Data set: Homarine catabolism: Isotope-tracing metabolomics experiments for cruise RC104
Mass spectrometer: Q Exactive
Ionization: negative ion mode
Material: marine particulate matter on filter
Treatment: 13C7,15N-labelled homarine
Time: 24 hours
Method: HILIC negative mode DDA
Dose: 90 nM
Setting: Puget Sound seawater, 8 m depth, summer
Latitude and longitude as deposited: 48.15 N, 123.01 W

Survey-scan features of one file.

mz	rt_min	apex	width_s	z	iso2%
335.8517	19.34	1.9e4	27	-	-
131.0352	19.36	1.1e5	16	-	-
61.9980	19.36	2.3e4	22	-	-
230.1043	19.36	1.8e4	32	-	-
61.0138	19.36	1.6e4	39	-	-
158.0350	19.36	1.5e4	29	-	-
211.0732	19.36	1.3e4	10	-	-
212.0172	19.38	3.6e4	31	-	-
153.0296	19.38	1.4e4	10	-	-
139.0614	19.38	1.3e4	41	-	-
151.0696	19.40	1.4e4	7	-	-
131.0815	19.40	1.2e4	22	-	-
268.9203	19.43	1.6e4	27	-	-
61.0031	19.43	1.6e4	52	-	-
174.0776	19.46	1.9e4	29	-	-
225.0888	19.46	1.8e4	43	-	-
167.0566	19.46	1.4e4	17	-	-
114.0548	19.46	1.3e4	14	-	-
394.8507	19.49	2.7e4	17	-	-
90.9322	19.49	1.7e4	48	-	-
237.1239	19.49	1.6e4	55	-	-
137.0539	19.49	1.4e4	38	-	-
327.8629	19.54	2.0e4	17	-	-
67.0289	19.54	2.0e4	45	-	-
200.0570	19.54	1.9e4	17	-	-
139.9745	19.54	1.6e4	25	-	-
198.0780	19.56	3.6e4	57	-	-
108.0442	19.56	1.9e4	32	-	-
338.8598	19.56	1.8e4	23	-	-
119.0351	19.56	1.4e4	25	-	-
274.8810	19.56	1.3e4	25	-	-
173.1035	19.58	5.2e4	30	-	-
121.0282	19.58	3.7e4	30	-	-
297.8856	19.58	2.5e4	4	-	-
165.0184	19.58	1.9e4	49	-	-
61.0256	19.58	1.8e4	47	-	-
212.1227	19.58	1.7e4	33	-	-
241.8949	19.60	1.5e4	10	-	-
61.1150	19.62	7.7e4	12	-	-
211.2791	19.62	4.0e4	13	-	-
212.8740	19.62	3.9e4	12	-	-
227.9153	19.62	2.1e4	24	-	-
158.0350	19.62	1.6e4	27	-	-
158.0714	19.62	1.5e4	35	-	-
304.8609	19.62	1.3e4	41	-	-
176.0570	19.65	1.6e4	43	-	-
157.0510	19.66	9.4e4	54	-	-
212.1322	19.66	3.7e4	22	-	-
188.0570	19.66	2.5e4	35	-	-
157.0108	19.66	2.0e4	13	-	-
241.0839	19.66	1.9e4	16	-	-
180.0770	19.66	1.8e4	17	-	-
97.0031	19.66	1.7e4	13	-	-
199.9095	19.66	1.4e4	27	-	-
167.0566	19.66	1.4e4	7	-	-
82.0479	19.66	1.4e4	19	-	-
172.0508	19.66	1.4e4	34	-	-
174.9647	19.66	1.4e4	16	-	-
211.0665	19.66	1.2e4	15	-	-
200.0934	19.68	2.1e4	39	-	-
177.0409	19.68	1.9e4	33	-	-
212.8762	19.68	1.3e4	13	-	-
172.9162	19.71	3.5e4	18	-	-
194.9517	19.71	3.2e4	49	-	-
247.9117	19.71	2.6e4	25	-	-
115.0137	19.71	2.1e4	27	-	-
308.8825	19.71	1.9e4	23	-	-
141.0659	19.71	1.8e4	80	-	-
61.0147	19.71	1.8e4	20	-	-
85.0394	19.73	1.7e4	30	-	-
178.9331	19.73	1.3e4	25	-	-
99.9245	19.73	1.3e4	22	-	-
196.9350	19.75	4.5e4	14	-	-
264.8995	19.75	2.5e4	50	-	-
355.8477	19.75	1.8e4	38	-	-
168.0770	19.75	1.2e4	26	-	-
61.0012	19.78	1.0e5	6	-	-
141.0003	19.78	6.6e4	40	-	-
206.1624	19.78	1.8e4	49	-	-
92.9743	19.80	1.6e4	36	-	-
232.0834	19.81	1.5e4	21	-	-
328.9251	19.81	1.4e4	9	-	-
192.0772	19.81	1.4e4	18	-	-
72.9918	19.81	1.3e4	27	-	-
61.0165	19.84	2.9e4	27	-	-
94.9125	19.84	1.9e4	36	-	-
107.9329	19.84	1.3e4	13	-	-
155.0452	19.84	1.3e4	25	-	-
212.0173	19.85	3.6e4	65	-	-
61.9980	19.85	2.3e4	52	-	-
123.0301	19.85	1.8e4	38	-	-
93.0445	19.85	1.4e4	18	-	-
249.8837	19.88	1.6e4	11	-	-
255.0997	19.90	1.3e4	13	-	-
221.1541	19.90	1.2e4	8	-	-
61.1149	19.92	7.4e4	12	-	-
125.0709	19.92	1.5e4	49	-	-
118.9408	19.95	1.1e5	5	-	-
98.9546	19.95	2.8e4	8	-	-
224.9062	19.95	1.7e4	22	-	-
